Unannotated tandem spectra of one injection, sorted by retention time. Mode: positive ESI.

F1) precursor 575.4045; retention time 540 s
115.0743(147)|117.0915(1000)|118.0904(134)|157.1225(218)|169.1194(189)|175.1333(309)|199.1333(143)|204.1548(205)|215.1471(173)|233.1721(309)|244.1661(231)|255.1591(137)|284.2741(114)|311.2882(121)|572.4232(479)|573.3850(160)|573.4323(430)|575.4019(837)

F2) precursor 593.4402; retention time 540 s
89.0566(47)|95.0574(53)|102.0965(47)|117.0894(48)|123.1142(98)|157.1014(50)|310.3125(154)|311.2987(61)|331.2479(50)|344.7664(66)|366.2961(62)|367.3523(62)|590.0677(159)|590.4105(410)|590.4600(53)|591.3785(108)|591.4448(62)|593.4398(1000)

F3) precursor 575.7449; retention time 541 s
81.0289(226)|81.0421(96)|98.9805(113)|101.0953(249)|108.0843(104)|117.0889(1000)|118.0917(136)|173.1143(96)|175.1337(678)|186.1245(612)|215.1367(177)|233.1697(374)|244.1656(122)|339.3292(130)|429.2820(104)|572.4440(165)|573.4048(316)|573.5106(156)

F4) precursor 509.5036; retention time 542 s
98.9846(133)|200.2003(133)|214.1806(124)|224.2375(96)|236.2355(142)|254.2496(164)|264.2674(184)|271.2727(120)|282.2753(116)|283.2922(111)|299.3031(271)|300.3087(111)|310.3110(267)|327.3376(329)|328.3439(153)|475.4508(96)|490.4683(116)|509.5031(1000)

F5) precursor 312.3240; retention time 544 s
84.0811(41)|97.0995(111)|148.1157(41)|170.0720(36)|209.1323(30)|209.1925(43)|275.1564(32)|294.3131(50)|295.3170(29)|296.3251(38)|310.2495(45)|310.3234(43)|312.3277(1000)

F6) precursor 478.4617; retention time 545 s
98.9832(1000)|99.9855(20)|116.9941(42)|132.1017(17)|133.1068(11)|250.2531(207)|251.2544(38)|255.2299(12)|267.1698(117)|268.1828(20)|268.2610(51)|278.2841(70)|279.2800(14)|296.2964(25)|435.3564(52)|436.3626(51)|461.4384(13)|478.4676(102)

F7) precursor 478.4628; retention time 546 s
98.9833(1000)|116.9950(57)|167.0666(17)|238.2529(17)|250.2538(314)|251.0470(18)|251.2538(67)|266.2791(24)|267.1738(105)|268.2633(46)|278.2875(88)|279.2879(31)|282.2815(18)|435.3616(84)|436.3545(40)|460.3957(19)|460.4553(38)|478.4615(150)

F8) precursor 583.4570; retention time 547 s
89.0624(16)|98.9826(19)|117.0910(21)|133.0826(26)|173.1336(22)|175.1332(27)|268.9235(19)|273.1897(27)|280.2620(47)|282.2757(28)|284.2923(28)|380.7592(23)|558.0027(24)|562.5296(16)|563.5301(34)|565.7786(18)|580.5236(37)|583.4537(1000)

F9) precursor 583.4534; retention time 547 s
98.9822(32)|244.1629(33)|273.1855(19)|280.2627(32)|290.2785(19)|294.2769(18)|302.7091(20)|305.8782(22)|308.2946(27)|314.2720(36)|535.5198(17)|557.9975(19)|562.5098(21)|563.5370(37)|564.5448(22)|580.5195(47)|581.5418(43)|583.4545(1000)

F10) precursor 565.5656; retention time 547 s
161.1329(62)|175.1327(138)|280.2575(109)|281.2919(102)|282.1434(75)|282.2777(769)|283.2787(263)|299.3064(214)|309.3293(183)|310.3106(847)|311.3179(270)|325.3006(59)|327.3381(286)|369.3447(100)|550.5178(115)|562.5189(61)|563.3767(116)|565.5674(1000)

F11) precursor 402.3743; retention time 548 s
133.0936(35)|135.1059(29)|147.0995(45)|150.0894(196)|151.0959(119)|185.1674(33)|200.0699(33)|291.1208(45)|311.3075(30)|354.3069(33)|357.3461(39)|399.2959(26)|400.2375(93)|400.3347(62)|400.3932(48)|402.3747(1000)

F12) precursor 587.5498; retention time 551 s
97.1020(108)|117.0887(175)|137.1013(90)|138.0596(76)|146.1140(129)|154.1206(76)|175.1308(287)|233.1575(117)|234.1783(74)|293.2187(85)|309.7267(113)|337.2860(80)|455.9788(99)|550.5108(110)|558.0125(156)|584.4517(303)|585.4722(228)|587.5517(1000)

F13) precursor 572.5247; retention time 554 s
109.0985(127)|205.0203(114)|227.2056(200)|264.2678(154)|270.2413(713)|271.2404(124)|272.2470(222)|282.2822(230)|283.2838(187)|284.2891(103)|300.2930(192)|350.3097(165)|351.3099(116)|551.5279(381)|554.5057(414)|569.4037(119)|569.5906(122)|572.5289(1000)

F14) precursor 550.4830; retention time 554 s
88.0738(37)|106.0842(57)|107.0900(21)|227.1994(33)|270.2430(1000)|271.2466(199)|272.2540(18)|280.2578(21)|288.2521(66)|294.2789(37)|307.2638(19)|322.3097(23)|350.3045(501)|351.3064(112)|368.3181(23)|532.4614(44)|532.5103(48)|550.4855(213)

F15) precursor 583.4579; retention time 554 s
97.1034(27)|115.0710(22)|125.9903(26)|141.9054(21)|175.1340(27)|198.9066(26)|233.1732(44)|280.2635(20)|371.3274(23)|403.3253(21)|477.0324(26)|480.2550(20)|558.0045(40)|562.5709(21)|581.2847(34)|581.4349(146)|581.9142(48)|583.4540(1000)

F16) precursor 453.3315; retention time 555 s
98.9846(567)|116.9938(58)|121.0992(60)|133.1669(76)|153.0020(69)|187.0335(1000)|188.0357(104)|188.1668(130)|213.1331(53)|215.1444(95)|265.2569(81)|267.1658(56)|283.2782(53)|339.2977(67)|382.2825(58)|436.3736(62)|451.2440(93)|453.3364(875)

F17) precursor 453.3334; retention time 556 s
97.0995(56)|98.9832(606)|100.1116(75)|116.9927(89)|151.1141(56)|175.1141(72)|187.0358(609)|188.0370(97)|205.0470(63)|209.1306(63)|252.2653(56)|267.1677(80)|271.1677(109)|275.2630(70)|336.3273(58)|402.4220(63)|435.3484(70)|453.3375(1000)

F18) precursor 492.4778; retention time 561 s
98.9822(253)|228.2350(28)|236.2353(56)|237.2429(25)|252.2666(94)|264.2683(1000)|265.2717(186)|266.2761(22)|267.1733(57)|282.2791(152)|283.2804(39)|292.2994(126)|293.3024(36)|435.3566(114)|462.4654(41)|474.4750(87)|475.4677(47)|492.4792(775)

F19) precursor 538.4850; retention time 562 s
101.0687(600)|143.0814(90)|226.0411(106)|226.2257(95)|249.9978(92)|270.2458(1000)|271.2464(375)|281.2992(227)|282.2798(684)|283.2745(90)|288.2551(134)|295.2553(115)|299.3149(112)|312.2503(92)|330.2535(160)|524.4156(104)|536.5894(101)|538.4847(224)

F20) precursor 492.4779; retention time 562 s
95.0853(45)|97.1002(46)|98.9834(157)|123.1152(54)|137.1309(51)|236.2393(112)|252.2667(97)|264.2675(1000)|265.2737(256)|267.1707(58)|280.2979(52)|282.2793(173)|292.2999(394)|293.3013(81)|435.3585(71)|474.4682(70)|475.4598(54)|492.4796(681)

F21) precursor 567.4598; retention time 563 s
103.0729(51)|122.0998(44)|281.2905(148)|282.2793(907)|283.2865(130)|299.3018(76)|309.2828(42)|309.3267(134)|310.3106(1000)|311.3173(165)|312.3264(115)|327.3373(149)|383.3612(46)|548.5297(42)|564.3811(55)|565.4572(62)|565.5696(890)|567.4603(838)

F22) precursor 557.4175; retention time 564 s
98.9815(114)|123.0925(121)|124.0861(1000)|125.0822(114)|126.0664(141)|252.2680(171)|270.2425(218)|270.2772(239)|270.3091(112)|284.2947(229)|520.5128(167)|536.5088(200)|537.5078(117)|538.5220(951)|539.5217(264)|554.5179(143)|555.4658(139)|557.4160(473)

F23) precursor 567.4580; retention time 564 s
130.1631(41)|132.0997(45)|133.0786(44)|281.2928(115)|282.2777(582)|283.2830(158)|299.3091(152)|300.3156(62)|309.2633(42)|309.3305(79)|310.3088(409)|311.3112(116)|327.3338(126)|501.3786(42)|564.5599(42)|565.4473(160)|565.5659(565)|567.4581(1000)

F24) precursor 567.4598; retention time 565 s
227.1925(24)|281.2958(71)|282.2806(237)|283.2787(69)|288.9714(23)|292.1169(25)|299.3129(42)|309.2938(26)|309.3216(23)|310.3109(320)|311.3109(51)|327.3416(55)|550.5242(30)|564.5248(40)|565.3721(27)|565.4429(22)|565.5670(249)|567.4612(1000)

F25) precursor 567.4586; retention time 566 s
101.0722(18)|157.1253(19)|280.2627(30)|282.2774(184)|283.2789(59)|299.3072(105)|300.3081(21)|309.3287(27)|310.3108(297)|311.3110(98)|312.3145(23)|327.3362(55)|328.3376(21)|551.5150(23)|564.5390(19)|565.4467(77)|565.5677(243)|567.4594(1000)

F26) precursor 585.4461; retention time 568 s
89.0563(85)|101.0692(68)|151.0951(83)|175.1338(93)|270.2487(68)|291.2694(81)|457.6821(81)|481.3003(93)|537.2937(73)|559.1887(102)|564.5383(81)|565.5316(141)|582.4196(83)|582.4746(107)|582.5420(73)|582.8723(129)|583.4775(115)|585.4444(1000)

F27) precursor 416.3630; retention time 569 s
87.0473(46)|109.0998(57)|117.0689(35)|122.0732(42)|123.0790(47)|138.0696(44)|145.1042(40)|150.0688(314)|151.0492(35)|151.0737(1000)|152.0820(126)|163.0748(51)|164.0830(37)|177.0906(218)|191.1042(148)|206.1221(42)|371.2007(35)|416.3643(502)

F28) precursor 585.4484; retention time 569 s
125.1355(97)|154.0583(72)|209.2393(61)|263.2351(85)|280.1938(78)|280.2634(166)|300.2958(60)|308.2956(79)|326.3030(115)|327.3016(73)|546.5314(145)|564.5328(453)|565.5382(253)|566.5399(126)|582.3653(108)|583.3766(52)|583.4916(55)|585.4457(1000)

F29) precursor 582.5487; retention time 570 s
127.1484(58)|256.2622(58)|262.2504(90)|263.2439(125)|267.1914(57)|280.2644(239)|281.2668(109)|284.2886(76)|298.2739(204)|308.2910(129)|326.3034(208)|546.5218(178)|547.5310(77)|548.5441(85)|564.5350(1000)|565.5371(372)|580.2535(74)|580.4099(88)

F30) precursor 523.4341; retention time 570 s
84.0283(38)|98.9825(78)|209.9100(34)|227.2031(34)|270.2443(209)|283.2720(44)|288.2522(50)|298.2750(68)|311.1638(30)|411.3628(34)|479.3212(63)|480.4440(45)|507.4406(38)|520.3372(42)|521.3342(34)|521.4138(44)|521.4966(46)|523.4368(1000)

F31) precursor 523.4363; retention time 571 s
87.0581(51)|98.9844(81)|175.0044(39)|227.2006(53)|264.2698(59)|270.2411(392)|271.2516(135)|278.2740(36)|283.2720(40)|298.1773(46)|298.2721(171)|479.3239(42)|479.3690(42)|480.3318(58)|481.2816(36)|506.3575(53)|506.4873(83)|523.4307(1000)

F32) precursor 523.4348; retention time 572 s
117.0956(43)|226.2157(57)|227.1945(70)|254.2626(54)|264.2715(78)|270.2425(376)|278.2786(164)|283.2673(127)|288.2652(48)|298.2734(255)|326.3069(56)|344.3240(43)|479.3469(42)|480.3285(74)|481.3387(61)|488.4922(45)|506.4916(203)|523.4382(1000)

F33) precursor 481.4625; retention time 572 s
98.9824(266)|131.0739(59)|133.0822(54)|151.1474(49)|159.1134(64)|203.1787(52)|213.2000(66)|267.1748(152)|277.2831(56)|311.1313(51)|312.1501(66)|330.2577(54)|392.3794(64)|435.3494(67)|463.4438(204)|478.3711(59)|479.3233(1000)|479.4137(115)

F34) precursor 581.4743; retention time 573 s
85.1013(47)|98.9809(84)|125.1328(30)|126.0817(29)|157.1198(25)|179.1372(29)|205.1106(30)|216.1709(30)|243.2302(28)|255.2223(34)|256.2367(31)|263.2347(29)|264.2788(37)|308.2979(27)|518.4188(27)|578.4965(100)|579.4672(148)|581.4755(1000)

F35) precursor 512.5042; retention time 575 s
97.0992(48)|200.2018(77)|201.2046(35)|228.2339(168)|266.2815(200)|267.2863(64)|282.3220(51)|284.2952(348)|285.2970(46)|294.3132(143)|295.3167(36)|302.3046(47)|312.3264(200)|330.3386(33)|494.4943(1000)|495.4991(332)|496.5029(83)|512.5052(854)

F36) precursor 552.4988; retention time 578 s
88.0765(27)|106.0850(29)|227.1965(49)|242.2098(21)|264.2705(16)|270.2430(1000)|271.2444(272)|272.2450(27)|288.2549(64)|298.2747(83)|309.2735(34)|352.3212(214)|353.3250(32)|370.3336(44)|534.4884(20)|549.4671(84)|550.4621(23)|552.5004(137)

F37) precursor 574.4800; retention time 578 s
95.0874(42)|226.2130(37)|227.2009(807)|267.2834(47)|270.2415(862)|271.2487(187)|284.2965(52)|298.2725(120)|299.2741(33)|326.3034(40)|352.3171(269)|353.3190(37)|553.5379(89)|571.4058(47)|571.4396(40)|571.4849(37)|571.5490(71)|574.4808(1000)

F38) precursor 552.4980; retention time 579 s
88.0749(23)|106.0834(29)|227.1994(34)|270.2421(1000)|271.2468(144)|272.2495(22)|288.2545(69)|298.2711(39)|308.2892(18)|309.2830(29)|310.2864(18)|352.3216(302)|353.3239(87)|370.3312(48)|534.4870(19)|536.5026(18)|549.4650(32)|552.5004(227)

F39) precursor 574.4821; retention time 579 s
125.1043(22)|227.2000(561)|228.2047(45)|266.2831(25)|270.2418(644)|271.2452(127)|272.2484(36)|298.2707(38)|352.3235(216)|353.3219(59)|553.5474(29)|554.5355(28)|559.5143(66)|560.4966(26)|571.4194(32)|571.4776(40)|572.4214(27)|574.4802(1000)

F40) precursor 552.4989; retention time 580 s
88.0764(21)|226.2179(24)|227.1998(39)|228.2028(21)|270.2426(1000)|271.2470(219)|288.2530(108)|289.2611(21)|298.2733(111)|299.2729(29)|309.2791(37)|352.3223(595)|353.3234(163)|354.3326(22)|370.3309(59)|371.3419(36)|549.4578(45)|552.4980(300)

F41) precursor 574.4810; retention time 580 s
180.0689(27)|183.1808(33)|227.1667(30)|227.2026(514)|228.2022(110)|270.2422(1000)|271.2485(58)|298.2707(66)|308.2943(32)|352.3234(309)|353.3225(86)|495.4431(28)|557.4898(31)|559.4852(43)|571.4190(52)|571.4830(59)|572.4274(28)|574.4788(943)

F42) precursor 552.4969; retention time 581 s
88.0745(56)|106.0858(50)|227.1956(71)|250.2538(166)|270.1822(51)|270.2409(1000)|271.2433(199)|288.2542(87)|298.2752(527)|299.2787(156)|309.2735(82)|326.3137(44)|352.3212(601)|353.3240(142)|370.3317(159)|532.5111(78)|534.4960(49)|552.5012(161)

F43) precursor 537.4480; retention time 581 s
101.0699(59)|178.0961(33)|216.1944(28)|229.2177(36)|242.2172(43)|257.1591(53)|264.2698(37)|267.2072(33)|270.2269(37)|281.2901(51)|282.2750(36)|298.2795(37)|311.3018(63)|351.2184(29)|370.1721(32)|534.4806(51)|535.4235(222)|537.4471(1000)

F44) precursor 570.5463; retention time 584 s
137.1366(30)|266.2825(110)|267.2836(42)|268.2643(73)|270.2374(83)|284.2961(152)|285.2992(50)|302.3068(52)|326.3057(42)|516.5190(34)|534.5265(83)|535.5270(31)|552.5391(491)|553.5364(127)|554.5359(36)|567.4688(121)|568.4784(73)|570.5466(1000)

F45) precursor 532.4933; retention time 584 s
101.0692(175)|102.1265(60)|166.9274(82)|177.1568(71)|227.2003(1000)|228.2024(169)|264.2681(63)|271.2372(123)|290.8071(68)|320.1960(60)|330.1156(66)|343.8373(90)|455.2720(96)|461.3875(96)|516.4703(76)|529.3675(63)|530.3431(142)|532.4976(123)

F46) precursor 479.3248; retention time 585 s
98.9819(237)|109.0638(32)|116.9941(31)|124.9321(45)|143.0993(42)|152.8130(43)|226.1730(30)|265.2570(37)|277.1807(32)|311.0874(35)|311.1353(77)|345.2356(27)|435.3625(97)|436.3472(27)|453.9880(33)|476.2838(41)|477.3471(40)|479.3252(1000)

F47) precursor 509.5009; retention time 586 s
226.2188(232)|241.2351(98)|243.2439(88)|253.2596(219)|254.2475(680)|255.2471(340)|256.2553(101)|262.9679(118)|281.2910(121)|282.2797(680)|283.2573(115)|299.3074(145)|320.0953(77)|327.3097(94)|380.9711(88)|492.4389(98)|506.4208(239)|509.5049(1000)

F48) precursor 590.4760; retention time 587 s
137.0378(53)|227.1987(161)|229.2126(66)|307.1198(49)|311.3188(53)|348.2681(72)|352.3242(70)|475.3147(66)|529.4471(68)|530.3896(72)|569.3553(68)|587.4608(125)|587.5464(229)|587.9121(53)|588.4547(74)|588.5566(127)|588.8858(59)|590.4762(1000)

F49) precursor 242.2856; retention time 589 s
85.0985(134)|107.9689(45)|141.1647(43)|142.1520(25)|145.0956(51)|168.1547(45)|210.1454(29)|226.2119(33)|242.2823(1000)

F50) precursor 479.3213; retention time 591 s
98.9633(27)|98.9849(184)|124.9362(65)|167.1769(40)|234.2230(33)|267.1691(32)|283.1817(29)|284.2089(27)|311.1292(32)|329.1408(55)|431.3521(33)|435.3700(40)|463.4040(29)|463.4427(46)|477.4813(32)|479.3206(1000)

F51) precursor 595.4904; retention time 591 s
80.9473(43)|151.9991(50)|163.0939(34)|195.1252(31)|285.3072(46)|286.1195(34)|310.3088(114)|310.3393(61)|311.2934(77)|414.2723(37)|578.5537(39)|592.3837(39)|592.4333(59)|592.4778(66)|592.5132(93)|592.5687(70)|593.4605(223)|595.4893(1000)

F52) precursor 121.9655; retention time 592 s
121.0630(32)|121.9655(1000)|122.0669(46)|122.0967(196)

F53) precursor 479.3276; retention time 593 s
95.0841(28)|98.9823(196)|124.9381(52)|155.0183(33)|191.0286(23)|233.0244(24)|238.9558(21)|242.2811(23)|267.1773(34)|306.3073(21)|311.1315(60)|312.1381(61)|385.0612(25)|418.4121(31)|435.3613(35)|436.3622(35)|477.2880(30)|479.3246(1000)

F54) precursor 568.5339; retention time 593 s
250.2522(294)|252.2722(116)|264.2715(274)|266.2820(153)|278.2829(266)|281.2951(178)|282.2786(246)|283.2852(108)|296.2928(143)|298.2758(166)|327.3365(143)|520.5026(113)|532.5024(146)|533.5015(121)|550.5186(1000)|551.5225(570)|552.5302(349)|565.4692(128)

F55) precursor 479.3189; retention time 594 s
98.9853(217)|124.9346(82)|136.0484(33)|160.1094(34)|175.1200(37)|178.0616(32)|249.7897(38)|254.2483(43)|267.1697(34)|311.1331(45)|313.0150(32)|352.6855(33)|435.3558(61)|436.3437(50)|440.5087(46)|477.3350(34)|477.3726(51)|479.3237(1000)

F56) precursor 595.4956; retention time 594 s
85.0980(18)|118.0950(16)|191.9978(22)|215.1567(17)|261.1767(20)|475.2929(18)|496.8459(22)|537.0311(17)|537.4819(19)|585.9527(26)|590.3148(16)|592.4583(16)|592.5424(29)|593.3925(21)|593.4655(30)|593.7265(18)|593.9426(17)|595.4918(1000)

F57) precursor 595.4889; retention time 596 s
195.9664(20)|227.1812(23)|245.2205(20)|298.2718(19)|317.2520(20)|344.2124(24)|352.3145(48)|428.7683(20)|494.4926(27)|499.3352(19)|592.3900(20)|592.5366(27)|592.9391(27)|593.2895(26)|593.3675(36)|593.4159(41)|593.4787(73)|595.4917(1000)

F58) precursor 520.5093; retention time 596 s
101.0687(98)|109.1017(116)|142.9442(72)|147.1132(82)|183.1339(82)|250.2488(85)|264.2699(1000)|264.8427(82)|265.2687(190)|282.1589(87)|282.2823(239)|292.3004(157)|479.3243(489)|480.3420(85)|485.4593(85)|504.4822(100)|517.3098(95)|520.5145(589)

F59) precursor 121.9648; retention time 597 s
103.9532(55)|121.9648(1000)

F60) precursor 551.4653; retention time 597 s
89.0587(73)|101.0696(59)|123.1140(51)|190.0224(51)|264.2694(73)|280.8475(59)|368.0685(84)|415.2899(51)|433.2145(55)|433.2518(53)|434.3857(95)|480.2521(110)|509.3513(66)|527.3912(51)|535.5266(48)|548.3050(66)|549.3932(101)|551.4637(1000)

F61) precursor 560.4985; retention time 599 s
124.0849(42)|143.0824(31)|154.1221(36)|264.2723(81)|265.0719(43)|305.2821(62)|317.2741(64)|341.3103(36)|347.1734(36)|364.2910(31)|495.3179(40)|513.3596(45)|516.3201(36)|541.2504(39)|556.0917(37)|557.4034(42)|558.4261(70)|560.5023(1000)

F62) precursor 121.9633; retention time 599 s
121.0495(64)|121.9651(1000)|122.0617(72)|122.0816(36)|122.1002(124)

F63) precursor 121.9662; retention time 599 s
121.9649(1000)|122.0745(87)

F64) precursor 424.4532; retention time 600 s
121.0851(29)|144.0490(30)|151.0933(39)|163.1501(24)|202.2084(32)|221.1345(30)|231.8675(47)|244.1985(33)|256.2613(45)|424.4518(1000)

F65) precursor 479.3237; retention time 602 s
87.0414(28)|98.9853(109)|124.9381(21)|213.0146(29)|219.2113(20)|267.1707(21)|283.1662(27)|311.1353(41)|329.1406(20)|342.9937(22)|361.3724(21)|435.3288(27)|436.3729(31)|476.4311(30)|477.3225(23)|477.4353(22)|477.6931(18)|479.3237(1000)

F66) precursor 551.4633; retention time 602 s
86.0927(39)|101.0681(42)|105.0692(56)|133.0825(52)|242.2784(47)|255.2662(56)|270.2494(127)|281.2709(39)|480.3322(64)|481.3037(47)|491.2918(54)|499.3425(39)|536.4921(46)|548.3571(42)|549.3459(91)|549.4130(39)|549.4633(161)|551.4628(1000)

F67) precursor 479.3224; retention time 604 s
98.9823(97)|119.0490(27)|124.9380(95)|133.0863(40)|175.1260(41)|239.1776(41)|283.2603(33)|311.1353(49)|312.1348(27)|330.1452(29)|353.1987(42)|410.1299(23)|431.3576(31)|432.3610(24)|462.4623(46)|463.2722(27)|477.3136(26)|479.3239(1000)

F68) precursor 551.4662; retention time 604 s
191.0622(42)|234.1242(40)|294.3141(40)|326.3058(40)|480.3233(87)|481.3390(70)|483.1834(47)|485.3912(40)|486.3710(40)|492.3346(40)|499.3304(53)|505.2196(49)|508.3703(45)|513.2035(72)|513.9232(40)|519.5078(44)|537.5119(42)|551.4626(1000)

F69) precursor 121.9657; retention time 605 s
121.0851(21)|121.9649(1000)|122.0694(72)|122.0931(140)|122.1483(37)

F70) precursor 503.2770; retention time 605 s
87.0458(65)|270.1339(74)|311.1335(52)|427.2455(65)|437.1760(84)|442.8664(58)|446.2258(81)|457.2868(100)|458.2982(74)|459.3735(71)|501.3492(326)|503.2791(1000)

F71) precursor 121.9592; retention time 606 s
82.0643(1000)

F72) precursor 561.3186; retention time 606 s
90.9766(76)|226.2182(104)|264.2620(180)|282.2862(104)|292.2993(291)|382.8836(101)|393.2185(67)|436.3802(104)|473.4007(76)|506.1650(67)|515.3330(107)|533.0812(92)|546.5188(138)|558.1622(70)|559.3843(988)|559.5225(165)|559.8015(83)|561.3243(1000)

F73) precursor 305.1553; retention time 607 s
91.0532(312)|113.0600(426)|121.0232(328)|147.0123(295)|148.0093(459)|168.0334(459)|178.1558(426)|190.0206(443)|212.2350(1000)|237.1116(344)|282.0345(672)|303.1294(328)|303.3134(443)

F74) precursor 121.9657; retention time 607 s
80.0507(95)|105.1269(48)|106.0637(64)|121.9645(1000)

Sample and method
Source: Homo sapiens
Instrument: maXis impact HD
Preparation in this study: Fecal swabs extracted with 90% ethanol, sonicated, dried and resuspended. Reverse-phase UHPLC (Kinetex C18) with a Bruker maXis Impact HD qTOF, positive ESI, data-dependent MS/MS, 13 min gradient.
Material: stool (fecal swab)
Extract: 90% ethanol-water
Method: reverse-phase C18 LC-MS, maXis Impact HD qTOF
Data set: American Gut Phase 1 - Metabolomics
Tags: human, stool, fecal, metabolome
